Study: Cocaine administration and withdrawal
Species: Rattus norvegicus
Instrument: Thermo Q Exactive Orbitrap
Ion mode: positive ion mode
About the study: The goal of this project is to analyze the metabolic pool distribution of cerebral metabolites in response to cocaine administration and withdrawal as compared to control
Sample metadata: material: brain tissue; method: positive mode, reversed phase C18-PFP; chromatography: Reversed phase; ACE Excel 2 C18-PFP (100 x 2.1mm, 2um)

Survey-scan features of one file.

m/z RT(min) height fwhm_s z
407.8 1.46 6.1e4 2 -
288.2 1.46 3.6e4 2 -
882.8 1.46 3.5e4 2 -
476.6 1.47 1.4e5 3 1
191.9 1.47 1.2e5 2 1
476.0 1.47 4.3e4 3 -
105.2 1.47 8.2e4 2 -
224.1 1.47 6.1e4 6 -
236.0 1.47 3.0e4 2 -
346.0 1.48 1.2e5 3 1
235.2 1.48 5.5e4 2 -
205.1 1.48 4.9e4 5 -
300.0 1.48 3.1e4 4 -
439.9 1.49 4.7e4 1 1
566.8 1.49 5.1e4 2 1
152.2 1.49 4.0e4 2 -
215.2 1.49 3.4e4 2 -
397.1 1.49 3.2e4 2 -
551.1 1.50 9.1e4 1 -
176.2 1.50 6.0e4 1 -
431.2 1.50 5.8e4 2 1
966.7 1.50 4.7e4 2 -
698.7 1.51 1.2e5 2 1
138.2 1.51 7.9e4 2 -
805.4 1.51 4.3e4 3 -
194.2 1.51 3.8e4 3 -
669.1 1.51 3.5e4 3 -
561.7 1.51 4.9e4 2 1
297.1 1.52 3.5e4 4 -
193.3 1.52 3.2e4 3 -
191.9 1.53 1.1e5 3 -
375.2 1.53 5.5e4 2 -
640.0 1.54 3.1e4 4 -
249.0 1.54 3.0e4 2 -
255.6 1.54 1.1e5 2 -
510.1 1.54 8.5e4 2 -
380.1 1.54 8.4e4 2 -
257.2 1.54 5.9e4 2 -
299.8 1.54 4.8e4 4 -
438.2 1.54 3.8e4 3 -
276.0 1.55 4.5e4 2 -
379.4 1.55 3.5e4 2 -
587.1 1.55 3.1e4 2 -
540.2 1.56 1.1e5 2 1
405.5 1.56 1.0e5 2 -
146.2 1.56 6.0e4 2 -
223.2 1.56 4.4e4 3 -
252.9 1.57 5.8e4 2 -
140.2 1.57 5.5e4 2 -
110.2 1.57 3.8e4 12 -
316.9 1.57 3.6e4 2 -
236.2 1.57 3.1e4 2 -
95.5 1.58 5.9e4 4 -
468.0 1.58 4.6e4 3 -
318.1 1.58 4.0e4 2 -
284.0 1.58 3.8e4 2 -
292.7 1.58 3.1e4 3 -
271.1 1.58 5.0e4 2 1
310.2 1.58 3.1e4 5 -
362.0 1.59 5.1e4 3 1
237.2 1.59 4.9e4 2 -
510.1 1.59 4.5e4 2 1
504.4 1.59 3.8e4 3 1
504.7 1.60 1.0e5 2 1
243.3 1.60 7.4e4 2 -
189.1 1.60 3.6e4 2 -
190.2 1.60 3.3e4 2 -
721.4 1.60 3.2e4 2 -
503.8 1.60 5.3e4 2 -
472.7 1.60 5.2e4 2 1
586.6 1.60 4.7e4 2 1
226.2 1.61 5.3e4 2 -
378.1 1.62 3.2e4 2 -
216.2 1.62 3.0e4 8 -
221.1 1.62 2.9e4 5 -
393.1 1.63 3.3e4 4 -
654.9 1.63 3.3e4 1 -
402.0 1.64 7.3e4 2 -
268.3 1.64 5.0e4 2 -
259.1 1.64 4.5e4 2 -
422.2 1.64 3.5e4 2 -
569.2 1.64 3.0e4 2 -
95.9 1.64 1.3e5 5 -
253.1 1.64 7.7e4 2 -
427.2 1.64 5.5e4 2 -
455.4 1.64 4.3e4 4 -
456.1 1.65 1.1e5 5 -
227.8 1.65 1.0e5 2 -
234.1 1.65 4.7e4 7 -
255.4 1.65 4.4e4 2 -
168.2 1.66 9.0e4 3 -
264.1 1.66 5.9e4 3 -
162.1 1.66 5.4e4 4 -
311.1 1.66 3.3e4 2 -
144.2 1.67 4.7e4 3 -
302.2 1.67 3.3e4 2 1
239.1 1.67 3.3e4 4 -
298.1 1.68 5.0e4 2 1
479.5 1.68 4.9e4 2 -
293.0 1.68 4.3e4 3 -
425.8 1.68 3.6e4 2 1
411.9 1.69 1.4e5 2 -
116.2 1.69 7.0e4 21 -
179.2 1.69 1.4e5 2 -
218.1 1.69 3.7e4 3 -
348.1 1.69 3.5e4 6 -
226.2 1.69 3.4e4 3 -
319.3 1.70 3.1e4 6 -
460.2 1.70 3.0e4 2 1
423.3 1.71 5.3e4 2 1
259.0 1.71 5.0e4 2 1
339.1 1.71 3.6e4 2 -
498.4 1.71 3.1e4 2 -
404.2 1.71 3.0e4 2 -
563.9 1.71 3.0e4 2 1
217.1 1.71 8.1e4 3 -
100.2 1.71 7.0e4 2 -
346.1 1.71 4.7e4 9 1
366.2 1.72 1.1e5 2 1
413.2 1.72 9.6e4 2 1
390.0 1.72 3.4e4 3 -
398.2 1.72 3.2e4 2 1
150.2 1.73 5.9e4 3 -
243.3 1.74 1.4e5 2 -
416.2 1.74 1.1e5 2 -
133.2 1.74 1.1e5 3 -
82.9 1.74 3.8e4 2 -
192.2 1.74 5.3e4 2 -
384.9 1.75 4.6e4 2 -
519.9 1.76 6.2e4 2 -
223.1 1.76 4.8e4 3 -
292.3 1.76 4.3e4 3 -
103.2 1.76 3.1e4 19 -
249.1 1.76 1.1e5 2 -
283.0 1.77 1.3e5 2 1
301.0 1.77 7.7e4 2 -
218.1 1.77 5.6e4 2 -
305.7 1.77 5.3e4 2 1
195.1 1.79 8.4e4 11 -
201.0 1.79 7.1e4 2 -
220.1 1.79 6.8e4 2 -
184.1 1.79 4.8e4 3 -
202.0 1.79 3.7e4 19 -
243.0 1.79 4.7e4 2 -
401.2 1.79 4.2e4 2 -
228.1 1.79 3.8e4 2 -
472.4 1.80 3.7e4 3 -
629.3 1.80 3.3e4 2 -
610.3 1.81 5.1e4 3 1
458.4 1.81 4.7e4 3 1
535.6 1.81 4.4e4 2 -
237.1 1.81 3.6e4 2 -
458.0 1.81 6.5e4 4 -
333.1 1.81 4.0e4 2 -
186.1 1.82 1.1e5 19 -
473.8 1.82 5.7e4 1 1
505.9 1.83 1.4e5 2 -
257.1 1.83 8.3e4 2 -
379.6 1.83 4.4e4 3 -
251.2 1.83 1.2e5 2 1
385.0 1.83 6.2e4 2 -
204.1 1.83 3.9e4 5 -
187.1 1.83 3.8e4 18 -
507.8 1.84 1.3e5 2 -
185.2 1.84 6.4e4 7 -
161.1 1.84 3.2e4 8 -
218.1 1.85 8.1e4 2 -
381.0 1.85 4.1e4 2 -
452.2 1.85 5.6e4 3 -
586.1 1.85 4.3e4 2 -
586.8 1.85 4.2e4 2 -
423.2 1.85 3.3e4 4 -
318.0 1.85 3.1e4 2 -
233.3 1.85 3.0e4 2 -
128.3 1.86 9.1e4 2 -
564.2 1.86 8.1e4 2 -
234.0 1.86 6.2e4 2 -
171.2 1.86 5.6e4 8 -
453.3 1.86 4.3e4 2 -
305.1 1.86 4.2e4 2 -
532.6 1.86 4.1e4 2 -
513.1 1.86 3.6e4 2 -
129.2 1.86 3.5e4 20 -
287.1 1.86 3.4e4 2 -
172.2 1.87 1.0e5 2 -
345.1 1.87 8.4e4 2 -
144.2 1.87 8.0e4 2 -
152.2 1.87 4.4e4 20 -
344.4 1.87 3.9e4 2 -
83.0 1.87 3.5e4 4 -
259.1 1.87 3.2e4 2 -
288.2 1.87 3.0e4 3 1
338.1 1.87 9.4e4 2 -
336.8 1.87 6.8e4 1 -
243.4 1.87 6.5e4 3 -
297.0 1.88 4.1e4 2 -
336.0 1.88 4.1e4 2 -
264.1 1.88 3.8e4 2 -
362.1 1.89 1.5e5 2 -
225.2 1.89 1.2e5 2 -
226.0 1.89 7.5e4 2 -
279.0 1.89 4.9e4 3 -
333.8 1.89 4.2e4 2 -
121.2 1.89 4.0e4 2 -
265.0 1.89 3.6e4 2 -
412.1 1.89 3.2e4 2 -
526.8 1.90 3.1e4 3 1
277.1 1.90 6.1e4 2 -
525.8 1.90 4.6e4 3 -
100.2 1.90 3.8e4 7 -
246.1 1.90 3.7e4 2 -
413.2 1.91 1.1e5 2 -
682.0 1.91 4.1e4 3 -
524.7 1.91 3.8e4 3 -
376.4 1.91 3.4e4 2 -
825.3 1.91 3.1e4 2 -
303.2 1.91 3.0e4 2 -
95.7 1.92 1.3e5 9 -
203.2 1.92 7.6e4 2 -
251.3 1.92 6.8e4 2 -
260.0 1.92 4.8e4 2 -
262.0 1.92 3.2e4 2 1
404.1 1.93 9.0e4 3 1
364.6 1.93 5.1e4 2 -
606.9 1.93 4.4e4 2 -
221.2 1.93 4.1e4 4 -
398.1 1.93 3.9e4 3 1
160.2 1.93 3.7e4 4 -
507.9 1.93 3.5e4 3 1
418.1 1.94 1.1e5 2 1
478.9 1.94 1.0e5 2 1
485.2 1.94 3.1e4 3 -
257.1 1.94 1.1e5 3 -
384.7 1.94 6.7e4 2 -
436.2 1.94 4.2e4 4 -
370.3 1.94 3.7e4 2 -
551.0 1.95 1.1e5 2 1
462.6 1.95 7.5e4 2 1
194.2 1.96 8.2e4 2 -
362.4 1.96 4.9e4 2 -
192.1 1.96 3.2e4 3 -
343.2 1.96 1.3e5 2 -
536.7 1.96 1.0e5 3 1
352.1 1.96 8.6e4 6 -
210.0 1.96 6.1e4 3 -
504.0 1.96 5.1e4 3 1
501.6 1.96 3.3e4 5 -
223.2 1.97 7.1e4 3 -
500.9 1.97 6.2e4 5 1
382.2 1.97 6.1e4 2 1
216.2 1.97 4.9e4 2 -
449.1 1.97 3.7e4 2 -
226.2 1.97 3.4e4 2 -
542.3 1.97 3.4e4 3 1
212.1 1.98 1.1e5 3 -
536.1 1.98 1.0e5 3 -
189.1 1.98 8.4e4 2 -
492.5 1.98 4.4e4 3 -
351.3 1.98 3.0e4 3 -
298.1 1.99 4.3e4 3 -
264.1 1.99 4.1e4 2 1
681.9 1.99 3.3e4 2 -
219.1 1.99 3.2e4 3 -
246.2 1.99 3.2e4 2 -
249.2 1.99 8.5e4 9 -
446.0 1.99 7.0e4 2 -
490.3 1.99 4.2e4 3 -
234.1 1.99 3.7e4 17 -
150.1 2.00 1.2e5 2 -
434.1 2.00 7.1e4 3 -
434.9 2.00 5.6e4 4 -
290.1 2.00 5.5e4 2 -
165.0 2.00 3.9e4 5 -
434.4 2.01 6.2e4 3 1
524.8 2.01 5.7e4 2 -
532.4 2.01 3.5e4 2 1
445.4 2.01 3.4e4 3 -
403.8 2.01 6.6e4 1 -
563.3 2.01 3.9e4 4 -
420.2 2.01 3.8e4 3 -
460.9 2.03 1.4e5 2 1
492.1 2.03 7.6e4 4 -
242.2 2.03 5.7e4 2 1
671.7 2.03 4.8e4 2 1
319.2 2.03 4.5e4 2 -
361.4 2.03 3.9e4 4 -
674.0 2.03 3.8e4 2 -
602.6 2.03 1.4e5 2 1
562.8 2.03 5.9e4 3 -
439.8 2.03 5.1e4 2 1
519.9 2.04 1.0e5 2 1
238.2 2.04 8.1e4 2 -
478.5 2.04 6.9e4 2 -
382.1 2.04 6.5e4 2 -
602.1 2.04 5.7e4 3 -
536.9 2.04 4.7e4 2 1
237.2 2.04 3.4e4 2 -
740.7 2.05 1.4e5 2 -
379.0 2.05 7.5e4 2 -
184.2 2.05 5.3e4 3 -
576.1 2.05 3.2e4 2 -
374.2 2.06 1.0e5 3 -
257.1 2.06 9.0e4 3 1
767.8 2.06 8.2e4 2 1
380.2 2.06 6.8e4 2 -
749.2 2.06 6.5e4 2 -
589.8 2.06 4.3e4 2 1
203.2 2.06 4.2e4 3 -
373.2 2.06 4.0e4 4 -
564.7 2.06 3.1e4 2 -
458.1 2.06 3.0e4 5 1
414.0 2.06 3.0e4 2 -
180.2 2.06 9.3e4 19 -
95.4 2.06 9.1e4 5 -
578.2 2.06 8.4e4 3 1
698.7 2.06 7.9e4 2 1
363.9 2.06 7.0e4 2 -
756.5 2.06 5.9e4 2 1
545.1 2.06 4.4e4 1 -
546.2 2.06 3.2e4 2 -
665.9 2.07 9.9e4 2 -
166.2 2.07 9.8e4 2 -
232.2 2.07 7.1e4 2 -
428.0 2.07 7.0e4 1 -
201.0 2.07 6.4e4 2 -
452.3 2.07 5.0e4 2 -
451.2 2.07 5.0e4 3 -
233.2 2.07 3.9e4 3 -
381.2 2.07 3.4e4 3 -
264.1 2.07 3.1e4 3 -
420.2 2.08 5.0e4 3 -
231.2 2.08 3.7e4 2 -
351.3 2.08 3.4e4 2 -
470.0 2.08 3.3e4 2 -
212.1 2.09 1.4e5 2 -
229.0 2.09 9.4e4 2 -
597.9 2.09 6.7e4 3 -
213.0 2.09 5.1e4 3 -
230.0 2.09 3.2e4 2 -
293.3 2.09 3.1e4 2 1
418.1 2.09 1.4e5 3 -
210.1 2.09 9.9e4 3 -
551.0 2.09 9.6e4 2 1
419.1 2.09 7.6e4 4 -
209.3 2.09 4.7e4 4 -
429.1 2.09 3.2e4 3 1
261.1 2.10 4.2e4 2 -
657.4 2.10 3.6e4 3 -
329.7 2.10 3.5e4 4 -
591.0 2.11 3.4e4 2 -
152.2 2.11 4.1e4 20 -
509.7 2.12 1.1e5 2 1
237.2 2.12 6.9e4 2 -
475.1 2.12 4.6e4 2 1
511.3 2.12 4.4e4 3 -
514.2 2.12 3.6e4 4 -
679.3 2.12 3.0e4 2 -
627.1 2.12 3.0e4 5 -
471.2 2.13 7.0e4 3 -
472.2 2.13 5.1e4 2 -
514.7 2.13 4.3e4 2 -
643.1 2.13 3.4e4 2 1
512.6 2.13 3.2e4 3 -
482.4 2.13 3.0e4 2 1
368.1 2.13 7.1e4 3 1
937.2 2.13 5.0e4 2 -
512.3 2.13 3.7e4 2 -
403.2 2.14 1.4e5 2 1
390.3 2.14 8.3e4 2 1
295.1 2.14 5.7e4 2 -
367.3 2.14 5.5e4 2 -
380.3 2.14 4.1e4 4 -
779.3 2.14 4.1e4 3 1
524.0 2.14 3.8e4 2 -
743.9 2.14 3.7e4 2 -
240.2 2.14 3.4e4 2 -
523.5 2.15 3.4e4 3 -
493.9 2.15 2.9e4 4 -
423.5 2.15 6.7e4 2 1
259.0 2.15 5.6e4 4 -
393.2 2.15 5.4e4 2 1
280.0 2.16 3.7e4 4 -
129.2 2.16 3.3e4 20 -
544.2 2.17 4.7e4 1 1
360.2 2.17 3.1e4 3 -
155.2 2.17 3.1e4 21 -
95.2 2.18 4.1e4 4 -
586.5 2.18 4.0e4 1 -
499.2 2.18 4.1e4 2 -
501.2 2.18 3.6e4 2 1
253.2 2.19 6.1e4 2 -
881.8 2.19 3.6e4 1 -
465.9 2.19 3.1e4 2 -
416.1 2.19 3.0e4 4 -
451.7 2.19 6.9e4 2 -
467.3 2.19 6.7e4 2 -
452.5 2.19 4.8e4 2 1
337.9 2.19 3.1e4 2 -
483.4 2.19 3.0e4 2 -
300.3 2.20 1.1e5 1 -
